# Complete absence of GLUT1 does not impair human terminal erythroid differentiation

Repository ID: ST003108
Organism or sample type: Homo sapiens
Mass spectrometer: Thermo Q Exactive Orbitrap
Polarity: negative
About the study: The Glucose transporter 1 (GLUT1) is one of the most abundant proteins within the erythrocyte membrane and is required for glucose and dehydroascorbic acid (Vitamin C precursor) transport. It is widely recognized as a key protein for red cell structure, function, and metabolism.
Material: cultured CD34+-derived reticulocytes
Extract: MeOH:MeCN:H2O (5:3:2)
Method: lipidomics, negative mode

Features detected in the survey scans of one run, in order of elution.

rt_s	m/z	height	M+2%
284	293.933	1.7e4	-
284	374.938	1.6e4	-
285	316.979	1.2e5	-
285	280.979	4.8e4	-
285	381.010	4.6e4	-
285	480.985	3.5e4	-
285	400.977	2.9e4	-
285	399.979	2.7e4	-
285	198.975	2.5e4	-
285	365.957	2.3e4	-
285	463.013	2.2e4	-
285	320.972	1.8e4	-
285	244.953	1.8e4	-
285	148.969	1.6e4	-
285	387.027	1.3e5	-
285	398.982	7.8e4	-
285	362.982	5.1e4	-
285	168.002	5.1e4	-
285	181.937	4.8e4	-
285	469.030	4.8e4	-
285	180.923	4.3e4	-
285	185.910	4.3e4	-
285	318.974	3.9e4	-
285	261.878	3.8e4	-
285	305.060	3.7e4	-
285	225.994	3.5e4	-
285	288.898	3.4e4	-
285	345.016	3.4e4	-
285	182.921	3.3e4	-
285	390.001	3.1e4	-
285	307.998	3.0e4	-
285	239.946	2.6e4	-
285	172.957	2.5e4	-
285	240.978	2.4e4	-
285	144.027	2.3e4	-
285	444.986	2.0e4	-
285	174.954	2.0e4	-
285	174.001	1.8e4	-
285	263.013	1.7e4	-
285	196.994	1.6e4	-
285	364.979	1.5e4	-
285	435.947	1.2e4	-
286	282.948	6.2e4	-
286	176.949	3.5e4	-
286	832.513	3.3e4	-
286	154.946	2.8e4	-
286	766.540	2.3e4	-
286	738.509	2.3e4	-
286	181.009	2.2e4	-
286	819.596	2.2e4	-
286	364.951	2.1e4	-
286	460.245	1.8e4	-
286	427.019	1.7e4	-
286	373.046	1.2e4	-
286	236.916	3.1e4	-
286	156.942	2.8e4	-
286	174.933	2.6e4	-
286	161.099	1.5e4	-
286	185.045	1.1e4	-
286	201.892	4.4e4	-
286	183.004	3.1e4	-
286	354.852	2.8e4	-
286	142.943	2.0e4	-
286	217.901	1.6e4	-
286	272.884	1.5e4	-
286	178.944	1.3e4	-
287	482.255	9.3e4	-
287	199.897	6.5e4	-
287	274.879	5.7e4	-
287	278.871	3.9e4	-
287	840.575	2.9e4	-
287	242.005	1.1e4	-
287	196.901	1.5e5	-
287	215.092	7.8e4	-
287	226.994	5.5e4	-
287	213.076	3.5e4	-
287	145.050	3.1e4	-
287	490.252	2.6e4	-
287	197.901	2.2e4	-
287	387.956	1.7e4	-
287	926.471	1.6e4	-
287	381.261	1.4e4	-
287	481.247	1.4e4	-
287	245.067	1.3e4	-
287	215.056	1.2e4	-
287	595.122	1.1e4	-
287	137.023	1.0e4	-
287	209.129	9.5e3	-
288	231.087	1.1e5	-
288	277.874	6.5e4	-
288	201.076	3.4e4	-
288	131.034	2.9e4	-
288	263.072	2.5e4	-
288	247.082	2.2e4	-
288	203.056	1.8e4	-
288	141.021	1.6e4	-
288	189.076	1.5e4	-
288	217.071	1.3e4	-
288	275.114	1.2e4	-
288	189.040	1.2e4	-
288	301.202	1.1e4	-
288	376.226	5.2e4	-
288	221.061	2.8e4	-
288	263.035	2.4e4	-
288	816.577	2.4e4	-
288	410.988	2.1e4	-
288	229.072	1.8e4	-
288	331.959	1.6e4	-
288	841.579	1.5e4	-
288	158.969	8.3e3	-
288	221.024	1.3e5	-
288	380.258	7.0e4	-
288	836.545	6.2e4	-
288	838.561	5.6e4	-
288	809.518	1.6e4	-
288	331.995	1.2e4	-
288	352.856	1.2e4	-
288	175.060	1.0e4	-
288	413.962	9.5e3	-
289	340.941	2.1e4	-
289	280.236	2.0e4	-
289	411.024	1.2e4	-
289	164.888	1.1e4	-
289	182.950	1.1e4	-
289	406.273	1.1e4	-
289	249.956	1.0e4	-
289	343.176	9.9e3	-
289	195.102	9.0e3	-
289	834.530	3.2e4	-
289	255.222	1.8e4	-
289	214.153	1.2e4	-
289	255.160	1.1e4	-
289	222.840	9.0e3	-
290	328.985	3.3e4	-
290	808.515	3.0e4	-
290	862.560	1.2e4	-
290	860.544	1.2e4	-
290	254.221	1.1e4	-
290	352.982	7.1e3	-
290	246.981	4.4e4	-
290	282.252	3.8e4	-
290	247.017	1.7e4	-
290	352.946	1.5e4	-
290	329.021	1.5e4	-
290	1069.448	1.4e4	-
290	1069.321	1.2e4	-
290	270.943	1.2e4	-
290	283.248	8.0e3	-
290	179.013	3.2e4	-
290	1069.573	1.5e4	-
290	283.258	1.3e4	-
291	289.949	1.1e4	-
291	364.961	1.2e4	-
291	286.974	1.1e4	-
291	200.137	8.6e3	-
292	166.022	9.2e3	-
292	263.165	8.9e3	-
292	317.977	8.0e3	-
292	255.215	7.5e3	-
292	205.159	7.4e3	-
292	1099.196	6.8e3	-
292	561.908	7.6e3	-
293	417.323	7.2e3	-
293	253.181	7.6e3	-
294	242.184	7.0e3	-
294	164.020	7.9e3	-
295	746.138	5.8e3	-
295	242.906	5.7e3	-
295	949.164	8.5e3	-
296	205.159	6.9e3	-
296	269.140	6.0e3	-
297	192.911	6.1e3	-
297	1379.990	6.3e3	-
297	283.258	8.0e3	-
298	263.165	6.7e3	-
298	177.091	6.5e3	-
